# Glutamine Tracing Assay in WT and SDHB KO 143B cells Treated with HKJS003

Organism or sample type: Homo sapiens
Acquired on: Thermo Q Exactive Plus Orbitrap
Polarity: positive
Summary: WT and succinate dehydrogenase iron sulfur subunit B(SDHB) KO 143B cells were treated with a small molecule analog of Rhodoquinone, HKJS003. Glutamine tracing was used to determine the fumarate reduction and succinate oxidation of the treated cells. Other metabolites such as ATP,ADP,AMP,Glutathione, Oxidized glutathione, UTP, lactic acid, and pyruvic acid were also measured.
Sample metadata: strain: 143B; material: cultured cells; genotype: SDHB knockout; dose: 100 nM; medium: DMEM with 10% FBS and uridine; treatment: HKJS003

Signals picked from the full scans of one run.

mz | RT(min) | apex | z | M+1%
522.320 | 2.19 | 1.3e5 | - | -
263.164 | 2.19 | 1.1e5 | - | -
494.361 | 2.19 | 1.1e5 | - | -
502.293 | 2.19 | 9.5e4 | - | -
172.170 | 2.19 | 8.8e4 | - | -
536.408 | 2.19 | 8.3e4 | - | -
97.065 | 2.19 | 7.3e4 | - | -
78.286 | 2.19 | 7.2e4 | - | -
723.595 | 2.19 | 6.0e4 | - | -
272.131 | 2.22 | 4.9e5 | - | -
428.374 | 2.22 | 2.4e5 | - | -
480.309 | 2.22 | 1.9e5 | - | -
568.340 | 2.22 | 1.9e5 | - | -
203.143 | 2.22 | 1.4e5 | - | -
570.356 | 2.22 | 1.3e5 | - | -
776.609 | 2.22 | 1.1e5 | - | -
706.573 | 2.22 | 1.0e5 | - | -
520.509 | 2.22 | 9.6e4 | - | -
834.239 | 2.22 | 8.3e4 | - | -
109.102 | 2.22 | 7.2e4 | - | -
87.624 | 2.22 | 6.7e4 | - | -
544.339 | 2.24 | 3.8e5 | 1 | 44
749.617 | 2.24 | 2.5e5 | 1 | 59
546.356 | 2.24 | 2.3e5 | - | -
506.360 | 2.24 | 2.2e5 | - | -
550.386 | 2.24 | 2.0e5 | - | -
438.298 | 2.24 | 1.6e5 | - | -
811.665 | 2.24 | 1.6e5 | 1 | 57
799.638 | 2.24 | 1.5e5 | 1 | 61
731.606 | 2.24 | 1.1e5 | - | -
284.222 | 2.24 | 1.0e5 | - | -
536.372 | 2.24 | 8.0e4 | - | -
709.596 | 2.24 | 7.7e4 | - | -
95.086 | 2.24 | 7.5e4 | - | -
480.345 | 2.26 | 5.7e5 | 1 | 29
251.164 | 2.26 | 4.6e5 | 1 | 15
436.355 | 2.26 | 4.6e5 | 1 | 25
307.111 | 2.26 | 4.0e5 | - | -
233.154 | 2.26 | 3.7e5 | - | -
466.329 | 2.26 | 2.8e5 | - | -
288.290 | 2.26 | 2.7e5 | 1 | 21
758.222 | 2.26 | 2.4e5 | 1 | 63
373.062 | 2.26 | 2.4e5 | - | -
189.069 | 2.26 | 2.2e5 | - | -
251.185 | 2.26 | 2.1e5 | - | -
123.081 | 2.26 | 2.0e5 | - | -
399.358 | 2.26 | 2.0e5 | - | -
760.614 | 2.26 | 1.9e5 | 1 | 60
238.180 | 2.26 | 1.5e5 | - | -
220.170 | 2.26 | 1.5e5 | - | -
255.149 | 2.26 | 1.5e5 | - | -
142.032 | 2.26 | 1.5e5 | - | -
281.175 | 2.26 | 1.4e5 | - | -
816.642 | 2.26 | 1.4e5 | - | -
204.105 | 2.26 | 1.3e5 | - | -
317.189 | 2.26 | 1.1e5 | - | -
432.324 | 2.26 | 9.1e4 | - | -
454.293 | 2.26 | 9.1e4 | - | -
212.118 | 2.26 | 8.7e4 | - | -
111.081 | 2.26 | 7.8e4 | - | -
208.170 | 2.26 | 6.7e4 | - | -
813.684 | 2.29 | 4.6e5 | - | -
520.339 | 2.29 | 3.0e5 | 1 | 35
398.326 | 2.29 | 2.1e5 | - | -
510.356 | 2.29 | 2.1e5 | - | -
508.341 | 2.29 | 1.3e5 | - | -
422.174 | 2.29 | 8.0e4 | - | -
785.651 | 2.29 | 7.5e4 | - | -
494.324 | 2.31 | 6.0e5 | 1 | 28
408.323 | 2.31 | 2.9e5 | - | -
500.353 | 2.31 | 2.0e5 | - | -
502.360 | 2.31 | 1.3e5 | - | -
493.377 | 2.31 | 1.2e5 | - | -
504.366 | 2.31 | 1.1e5 | - | -
608.386 | 2.31 | 1.0e5 | - | -
422.339 | 2.31 | 8.9e4 | - | -
400.244 | 2.31 | 7.3e4 | - | -
272.258 | 2.34 | 4.0e5 | - | -
120.081 | 2.34 | 2.9e5 | - | -
274.274 | 2.34 | 2.7e5 | 1 | 22
372.310 | 2.34 | 1.7e5 | - | -
353.048 | 2.34 | 1.6e5 | - | -
564.359 | 2.34 | 1.4e5 | - | -
491.361 | 2.34 | 1.2e5 | - | -
268.263 | 2.34 | 1.1e5 | - | -
551.632 | 2.34 | 8.4e4 | - | -
314.232 | 2.34 | 7.1e4 | - | -
518.322 | 2.34 | 6.9e4 | - | -
802.666 | 2.34 | 5.7e4 | - | -
180.102 | 2.36 | 4.3e5 | - | -
218.154 | 2.36 | 4.0e5 | 1 | 16
468.308 | 2.36 | 3.4e5 | 1 | 30
476.306 | 2.36 | 2.0e5 | - | -
249.148 | 2.36 | 6.1e4 | - | -
130.154 | 2.36 | 5.8e4 | - | -
146.118 | 2.36 | 5.7e4 | - | -
226.180 | 2.38 | 4.7e5 | - | -
298.274 | 2.38 | 2.9e5 | 1 | 23
244.191 | 2.38 | 2.8e5 | - | -
432.280 | 2.38 | 2.5e5 | - | -
